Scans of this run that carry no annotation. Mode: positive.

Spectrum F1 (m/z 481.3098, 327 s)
405.1510 100, 464.2796 71,
423.2777 68, 387.1592 64,
463.3266 58, 369.1211 37,
481.3153 33, 157.0343 20,
421.2160 16, 215.1725 16,
393.2252 16, 123.0725 13,
181.1828 12, 353.2533 12,
435.3116 6, 349.2190 5,
451.4485 5, 295.2795 5,
155.1992 5, 449.3873 5,
407.1940 5, 151.1832 5,
137.0179 5, 293.1680 4,
251.0491 4, 113.1028 4,
367.3252 4, 406.2758 4

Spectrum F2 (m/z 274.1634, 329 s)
259.1502 100, 241.0260 14,
220.1007 10, 131.0297 8,
153.2016 4, 171.1253 4,
234.2426 3

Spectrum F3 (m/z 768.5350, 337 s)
393.3216 100, 392.2994 78,
376.3493 35, 750.8607 29,
733.5367 18, 751.6505 12,
374.3591 11, 681.4599 8,
743.1502 7, 627.7401 7,
292.2933 6, 742.2178 5,
653.5959 5, 738.5153 5,
375.3460 5, 483.3178 5,
709.5997 5, 667.5484 4,
647.4362 4, 381.0262 4,
708.4436 4, 712.4210 4,
558.4193 3

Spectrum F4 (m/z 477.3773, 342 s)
102.0940 100, 376.2735 16,
377.2719 11, 459.3166 9,
460.1345 5, 378.2882 5,
403.2230 4, 209.1148 3

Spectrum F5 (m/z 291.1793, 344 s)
221.1503 100, 139.0723 10,
149.0591 6, 151.0720 4,
123.0799 3

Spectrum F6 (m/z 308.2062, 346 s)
207.0890 100, 224.1416 43,
290.1821 42, 291.1603 36,
225.1564 12, 273.2749 7,
252.1101 6, 263.1778 6,
250.1299 5, 262.1757 5,
208.0914 4, 272.2724 4,
180.1628 4, 220.1645 3

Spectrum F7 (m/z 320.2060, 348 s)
303.1909 100, 285.1387 32,
302.2477 31, 245.1291 25,
185.1197 13, 227.1565 12,
127.1007 10, 123.1087 10,
97.1019 8, 195.1869 8,
113.0807 8, 139.1722 6,
267.1517 5, 157.1352 5,
143.1558 5, 167.1750 4,
274.2701 4, 235.2977 4,
237.2228 4, 249.2175 3

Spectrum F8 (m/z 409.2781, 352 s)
392.2694 100, 391.2874 52,
293.1972 23, 309.2391 11,
349.2441 11, 364.2271 11,
292.2465 10, 123.0963 8,
351.2986 7, 335.0904 7,
277.1934 7, 336.2041 6,
333.3473 6, 394.3684 5,
377.3492 5, 363.3477 5,
291.1799 5, 308.3012 4,
251.2159 4, 337.3491 4,
321.2149 4, 327.3289 4,
393.0937 3, 295.1642 3,
279.1823 3, 361.3720 3

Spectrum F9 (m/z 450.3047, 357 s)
433.2885 100, 392.2583 29,
377.3078 24, 432.3244 20,
387.2848 11, 123.1297 10,
415.3170 9, 369.2258 8,
405.3637 7, 376.3792 7,
329.3157 4, 141.0586 4,
115.1236 4, 99.0445 3,
353.2567 3

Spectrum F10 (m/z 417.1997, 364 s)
399.2184 100, 400.2006 53,
387.2508 47, 372.2636 43,
329.2129 41, 357.2900 28,
359.2432 27, 371.4521 20,
385.2547 18, 213.1254 18,
123.1115 18, 382.1705 18,
255.1912 16, 361.2973 15,
381.3081 14, 343.3738 14,
229.0135 14, 345.0407 13,
287.1793 12, 265.1659 12,
373.2742 11, 155.1082 11,
197.1758 11, 370.4103 10,
119.1206 10, 211.0782 10,
315.3476 9, 383.9994 9

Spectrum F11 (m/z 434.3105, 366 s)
376.2849 100, 389.3092 52,
416.4361 40, 417.2699 27,
399.1084 19, 390.3137 10,
155.1571 9, 371.2159 8,
388.2531 7, 157.0728 7,
333.3468 7, 181.1240 5,
195.1827 5, 111.0908 5,
425.7114 5, 156.1446 4,
166.9694 4, 392.4196 3,
179.1894 3, 169.0631 3,
355.2354 3, 381.2068 3,
373.2925 3

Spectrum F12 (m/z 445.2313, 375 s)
255.1194 100, 329.1566 85,
313.1973 70, 385.2548 69,
371.2392 48, 181.0829 46,
123.0413 43, 255.1567 42,
239.1246 41, 253.1400 39,
197.1147 33, 195.0984 31,
137.0567 27, 249.1451 27,
269.1335 26, 197.0777 24,
313.1621 22, 167.0665 22,
295.1905 21, 183.0622 18,
179.1037 18, 173.0791 14,
165.0882 13, 296.1974 12,
327.2118 12, 139.0725 12,
272.7637 10, 283.7953 10

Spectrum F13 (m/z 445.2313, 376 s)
385.3062 100, 427.2775 82,
313.2747 74, 371.2778 73,
329.2419 70, 255.1449 64,
387.2850 44, 429.2141 43,
239.1685 33, 253.2373 25,
415.1903 23, 295.2341 22,
195.1391 21, 269.1966 20,
297.3273 20, 197.0685 18,
179.1947 18, 327.2880 17,
409.3580 14, 413.4141 13,
311.2401 13, 375.2314 13,
137.0925 13, 237.1915 13,
249.1077 13, 369.3252 12,
426.2441 12, 271.2603 11

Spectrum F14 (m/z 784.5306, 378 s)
409.3223 100, 767.5820 27,
393.2719 19, 755.1420 15,
754.4592 13, 749.4360 11,
766.6365 7, 696.4965 3,
408.3206 3, 617.3365 3

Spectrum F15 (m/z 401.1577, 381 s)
383.2281 100, 265.1318 92,
119.0529 8, 201.1191 6,
329.2343 5, 356.2913 4,
384.2697 3

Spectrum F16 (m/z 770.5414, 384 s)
753.5180 100, 394.2571 92,
395.3084 88, 740.9661 43,
735.6381 37, 393.2961 34,
752.4840 31, 725.6374 23,
761.8458 21, 734.8652 21,
718.3923 15, 717.7491 11,
709.5424 11, 639.4783 10,
597.4659 10, 741.6476 9,
555.3904 9, 447.7543 9,
739.4499 8, 572.9879 8,
629.8410 8, 421.2382 8,
541.4048 7, 486.4241 7,
379.3050 7, 693.6286 6,
533.1519 6, 682.3078 6

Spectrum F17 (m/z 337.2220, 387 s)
319.2332 100, 320.2267 38,
337.2175 34, 279.2143 14,
301.2593 12, 292.2217 10,
253.2410 8, 277.2227 7,
291.3064 7, 309.2277 5,
123.1431 5, 195.2022 4,
165.0790 4, 209.2024 4,
109.1312 3, 249.1999 3,
179.1612 3, 221.1887 3,
266.9511 3, 263.1477 3,
207.2086 3, 149.1924 3

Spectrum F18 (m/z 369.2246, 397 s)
313.1284 100, 105.0347 97,
351.2720 94, 309.1840 37,
295.2444 24, 249.1285 22,
352.2713 18, 311.3041 16,
233.1281 14, 333.3469 13,
123.0840 11, 137.0557 10,
237.2040 10, 197.1768 10,
323.3145 9, 181.2049 9,
195.1502 9, 337.3132 9,
263.2539 9, 251.1663 9,
247.2278 9, 177.1333 8,
281.1973 8, 253.1885 8,
165.1301 7, 179.1220 7,
223.2120 7, 183.1357 7

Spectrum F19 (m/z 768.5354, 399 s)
393.3589 100, 392.3065 52,
376.3152 31, 751.6199 21,
750.5902 13, 465.3837 6,
374.4387 6, 749.5621 5,
738.5915 4, 450.3331 4,
628.8232 4, 760.3419 4,
700.5367 4, 711.5107 4,
377.1827 3, 398.3751 3,
292.2595 3, 308.3493 3

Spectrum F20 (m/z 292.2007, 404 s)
209.1431 100, 274.1856 83,
275.2126 61, 210.0997 40,
236.1826 34, 235.1017 14,
131.0895 12, 221.1261 11,
250.2500 10, 246.2449 10,
180.0992 9, 219.1408 9,
218.1277 8, 222.2727 7,
215.0019 7, 256.1576 6,
149.0313 5, 170.1660 4,
232.1677 4, 190.0753 4,
249.1705 4, 264.2198 4,
152.0983 4, 260.2443 4,
163.2041 4, 179.0746 4,
192.1757 4, 135.1667 4

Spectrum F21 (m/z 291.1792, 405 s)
235.0537 100, 273.2082 99,
221.1339 24, 179.1242 22,
209.1450 17, 169.1755 14,
149.0689 13, 233.1865 12,
163.1179 12, 245.1706 11,
231.2231 11, 274.1851 11,
255.1655 9, 249.2686 9,
123.0866 8, 263.1660 7,
215.1206 5, 217.1402 5,
151.1149 4, 193.2418 4,
203.1243 4, 247.2421 4,
189.2436 4, 109.1372 4,
137.1677 4, 191.2246 3,
175.1370 3, 195.0769 3

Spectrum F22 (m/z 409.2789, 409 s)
392.2499 100, 391.3038 16,
293.2194 12, 292.2229 5,
392.8542 4, 333.2789 4

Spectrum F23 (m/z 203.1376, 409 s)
74.1043 100, 155.1071 70,
175.2037 25, 185.2272 20,
113.1011 13, 170.0892 10,
112.1359 10, 140.1340 9,
147.0918 8, 133.1056 7,
145.1716 5, 159.2063 5,
157.0994 4, 143.0893 4,
135.1499 3

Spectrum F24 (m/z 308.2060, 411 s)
207.1231 100, 224.1228 48,
290.1658 43, 291.1751 35,
225.0939 11, 252.2860 6,
208.1378 3, 277.2389 3

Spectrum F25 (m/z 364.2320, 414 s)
346.2591 100, 364.2287 26,
347.2510 10, 319.2127 8,
318.3366 5, 308.1760 5,
306.2356 3, 304.2235 3,
280.1939 3

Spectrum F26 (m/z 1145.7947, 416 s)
1128.7263 100, 1107.2126 18,
1056.1263 15, 375.2202 11,
559.9905 11, 317.2743 11,
587.5345 11, 1026.5629 10,
343.9001 9, 1049.6951 8,
677.5256 8, 476.2440 7,
869.6638 7, 1085.9657 7,
1087.7007 7, 1058.8247 6,
1128.0375 6, 963.5097 6,
1107.9528 5, 1126.8337 5,
276.2807 4

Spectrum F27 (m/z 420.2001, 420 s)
403.2085 100, 402.3913 84,
385.2947 19, 283.0254 15,
318.1971 14, 336.2804 13,
375.2709 8, 123.0628 8,
374.3520 7, 411.8241 6,
357.1183 6, 319.2110 5,
401.3106 5, 97.1336 4,
392.3448 4, 317.2856 4,
344.2755 4, 369.2054 4,
376.4002 4, 362.3364 4,
384.3525 3, 113.1360 3

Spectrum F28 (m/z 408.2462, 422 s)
292.2204 100, 332.2740 27,
390.2901 15, 360.2435 12,
391.2811 7, 308.2122 6,
334.2872 6, 361.2709 5,
393.3162 3

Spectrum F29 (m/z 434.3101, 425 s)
376.2581 100, 434.3132 32,
105.0693 20, 106.0726 10,
350.2451 8, 416.2904 7,
246.2054 7, 156.0136 6,
393.3911 6, 150.1383 6,
128.1229 6, 223.1936 6,
272.1049 6, 156.8463 6,
155.9423 5, 210.8453 5

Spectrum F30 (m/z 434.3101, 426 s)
376.2976 100, 389.2058 89,
416.3746 41, 417.2579 27,
388.1617 15, 371.2199 7,
99.1135 6, 374.3440 5,
209.1820 5, 109.1077 5,
350.2960 4, 157.1509 4,
267.1699 4, 383.2479 4,
387.2288 4, 97.0996 4,
289.1891 3, 415.4109 3,
305.3453 3, 169.1881 3,
399.3779 3

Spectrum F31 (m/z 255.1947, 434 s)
237.1841 100, 255.1914 63,
195.1373 62, 209.1894 30,
219.1738 28, 191.1791 23,
227.0905 22, 223.0957 21,
109.1005 16, 195.0651 14,
177.1638 8, 121.1007 8,
123.1162 8, 95.0850 8,
137.0959 7, 154.0860 7,
179.1420 7, 209.0796 7,
151.1475 6, 135.1163 6,
161.1319 6, 237.1488 6,
139.0750 6, 163.1479 6,
193.0853 5, 107.0852 5,
113.0595 5, 153.0910 5

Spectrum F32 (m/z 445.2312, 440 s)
427.2905 100, 371.3397 53,
429.1380 48, 387.3032 33,
400.3713 32, 375.3724 25,
428.2163 25, 376.3271 24,
329.2284 23, 377.3889 19,
385.2759 18, 382.2893 14,
311.3330 14, 369.3824 12,
293.2835 11, 123.0077 11,
303.3181 10, 253.2086 10,
291.2224 9, 297.3144 9,
295.2581 8, 215.2106 8,
183.1336 7, 417.4361 7,
325.3218 7, 343.3068 7,
179.1739 7, 236.0826 7

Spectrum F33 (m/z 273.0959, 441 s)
213.0455 100, 255.1576 14,
203.0468 11, 245.1101 6,
217.1287 5, 231.2371 4,
215.1778 4, 151.1887 3

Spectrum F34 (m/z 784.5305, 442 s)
754.9434 100, 409.3521 81,
766.8793 34, 767.7479 31,
408.4863 19, 208.0098 12,
697.5306 12, 407.5025 11,
749.7307 10, 752.9345 10,
599.6251 9, 398.3511 8,
521.0226 8, 732.7745 8,
731.6876 8, 686.6011 8,
393.3977 8, 748.6688 8,
776.3476 7, 452.2878 7,
647.5387 7, 755.9607 6,
269.2481 6, 739.5516 6,
525.6443 5, 679.5676 5,
540.4427 5, 611.1222 5

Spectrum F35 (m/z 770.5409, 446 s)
753.5653 100, 395.3253 92,
752.8149 44, 761.9943 41,
394.3439 40, 740.4452 36,
717.9738 26, 379.3582 21,
171.2225 20, 393.3088 18,
487.2985 18, 735.6081 15,
733.6378 15, 725.7083 14,
585.5638 13, 759.3729 13,
734.5195 13, 509.4084 12,
726.5605 11, 710.4922 11,
642.1314 11, 640.5683 10,
233.1709 10, 571.4904 9,
741.1335 9, 375.2112 9,
553.4740 9, 376.1722 9

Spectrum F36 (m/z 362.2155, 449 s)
345.1960 100, 344.2526 51,
99.0462 18, 292.2686 15,
123.1304 14, 113.0121 13,
306.2364 12, 248.2242 12,
247.2477 11, 316.3198 9,
115.1354 8, 301.9616 8,
101.1131 8, 111.1383 8,
320.3213 7, 169.0407 7,
157.1425 7, 141.1812 6,
288.8486 6, 215.1898 5,
279.1888 5, 303.0408 5,
121.1317 4, 227.2822 4,
180.9052 4, 235.1343 4,
153.1665 4, 291.2395 4

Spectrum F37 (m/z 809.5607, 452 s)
792.6373 100, 434.2634 85,
793.5995 75, 791.8486 65,
398.3412 50, 409.2076 45,
649.5508 32, 624.6855 31,
749.4322 30, 376.2917 29,
723.6030 29, 751.5253 29,
416.1633 26, 423.4016 25,
399.2925 25, 801.4716 24,
779.0426 23, 625.6903 20,
775.6215 20, 773.3494 20,
651.4614 19, 800.5677 18,
780.5600 16, 207.9808 16,
689.9476 16, 501.0337 16,
779.8375 15, 774.5447 15

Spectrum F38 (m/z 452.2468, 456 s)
434.2536 100, 435.3559 82,
113.0019 49, 99.1118 46,
389.3182 33, 407.2842 29,
123.0657 21, 97.1340 19,
392.3998 18, 394.4121 17,
382.2877 16, 417.3307 16,
437.3758 14, 393.3927 14,
418.3589 14, 381.4292 14,
139.0987 12, 379.2678 12,
157.0231 11, 137.1552 11,
416.2290 11, 115.0924 11,
406.3134 9, 420.3290 9,
109.1127 9, 378.2826 9,
247.1470 9, 352.2010 9

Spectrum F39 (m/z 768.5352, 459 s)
393.3480 100, 392.3685 50,
376.3440 45, 751.5887 38,
750.5311 17, 374.3200 9,
749.4716 6, 547.3861 6,
377.3583 4, 394.0620 4,
517.4029 4, 653.6191 4,
279.3266 4, 308.3479 4

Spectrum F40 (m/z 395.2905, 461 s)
378.2643 100, 311.2047 11,
377.2536 9, 310.2008 8,
309.2003 4, 279.1535 4,
149.0597 3

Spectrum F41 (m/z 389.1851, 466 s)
371.2308 100, 333.1799 53,
105.0435 43, 306.2699 41,
372.1694 30, 106.0676 29,
283.0416 25, 332.2135 15,
282.0623 14, 265.0739 14,
307.2246 12, 331.1844 12,
342.3714 11, 319.2805 9,
353.2038 9, 326.2255 8,
267.1561 7, 281.1479 7,
329.2242 7, 107.1295 7,
138.1588 7, 287.2441 7,
315.2125 7, 223.1777 6,
330.2689 6, 305.1922 6,
127.9658 6, 127.0825 6

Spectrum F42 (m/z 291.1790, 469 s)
235.0829 100, 273.1968 64,
179.0646 23, 221.1463 20,
169.1685 14, 209.1432 13,
149.0579 11, 231.1518 8,
245.0804 8, 233.2537 8,
249.2427 7, 274.2890 7,
263.2474 7, 217.2025 6,
255.2075 6, 151.1530 5,
163.1817 4, 123.1273 4,
207.1472 4

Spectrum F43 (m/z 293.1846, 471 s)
275.1924 100, 209.1840 72,
210.1479 25, 257.2100 22,
237.2640 14, 149.1423 13,
247.2632 11, 109.1081 10,
123.0788 10, 251.2066 10,
235.1629 10, 219.1990 9,
233.1784 9, 274.2761 7,
165.1515 7, 265.1444 6,
239.2762 6, 195.1659 5,
181.2043 5, 147.1675 5,
191.1143 4, 179.1475 4,
137.1601 4, 217.2610 4,
276.2046 4, 215.1855 3

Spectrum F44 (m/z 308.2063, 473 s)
253.1427 100, 221.1165 99,
115.0385 27, 193.1217 11,
208.1157 8, 165.0540 8,
207.1122 7, 277.1785 6,
195.1375 6, 225.1422 5,
224.1387 5, 119.0486 5,
175.1114 4, 121.1006 4,
197.0800 4, 291.1939 4,
281.1166 4, 203.1064 4,
179.1061 4, 133.1008 4,
291.2303 3, 123.0803 3

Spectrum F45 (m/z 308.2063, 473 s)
253.1542 100, 221.0923 62,
291.1805 54, 277.1383 52,
263.1898 11, 115.0482 9,
273.2234 8, 195.1290 7,
251.2093 7, 208.1571 6,
207.0660 5, 193.1165 5,
225.1755 5, 123.1027 4,
235.1640 3, 249.1527 3,
231.2019 3

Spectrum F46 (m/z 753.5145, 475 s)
377.2612 100, 376.2579 57,
378.2639 52, 753.5094 11,
133.0850 11, 278.2204 4,
672.5402 4, 177.1106 4,
549.4008 4, 459.2873 3

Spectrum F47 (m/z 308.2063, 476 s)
207.0830 100, 308.2075 56,
224.1160 46, 291.1644 33,
290.2288 32, 225.1337 12,
273.2877 5, 252.2094 4,
253.0926 4, 272.1744 3,
263.2262 3

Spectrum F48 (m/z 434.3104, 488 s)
376.2867 100, 416.4003 20,
417.3450 19, 389.4328 12,
388.3123 7, 364.2293 6,
377.2524 4, 392.1791 4,
371.2592 3, 374.3411 3,
304.1924 3

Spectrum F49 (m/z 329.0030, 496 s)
253.0196 100, 251.0397 53,
311.2390 12, 175.0048 11,
199.0896 9, 310.2730 6,
177.0193 5, 200.1534 5,
294.2444 4, 312.1965 4,
255.1913 4, 206.1175 3,
207.1507 3

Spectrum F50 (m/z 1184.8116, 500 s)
1167.8389 100, 1167.2061 33,
902.4989 29, 1061.8903 17,
1075.2935 16, 966.6605 14,
1149.7156 13, 983.4719 12,
741.1937 12, 1139.5735 12,
1114.7032 11, 1168.4626 11,
479.5007 8, 796.7791 7,
403.3326 7, 908.6391 7,
1153.5077 6, 915.2980 6,
874.6193 6, 359.1837 5

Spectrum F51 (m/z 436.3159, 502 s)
377.2753 100, 418.3582 52,
391.3796 35, 376.2469 33,
419.3562 31, 378.3343 30,
401.2895 13, 123.1035 7,
389.3214 7, 335.6749 7,
352.3202 6, 390.4657 6,
380.3124 5, 349.3289 5,
334.3845 5, 387.2576 5,
400.3781 5, 157.1721 5,
273.1968 5, 99.1076 5,
359.2421 5, 373.2968 5,
234.1638 4, 362.3701 4,
350.3137 4, 360.4077 4,
427.6725 4, 113.0519 4

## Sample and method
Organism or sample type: Homo sapiens
Acquired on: LTQ Orbitrap Velos
Sample: material: primary human microvascular endothelial cells; method: lipidomics, positive mode, HSS T3 column, LTQ Orbitrap Velos; extract: MPLEx chloroform phase (lipids); treatment: icMERS-CoV infection; time: 24 h
Dataset: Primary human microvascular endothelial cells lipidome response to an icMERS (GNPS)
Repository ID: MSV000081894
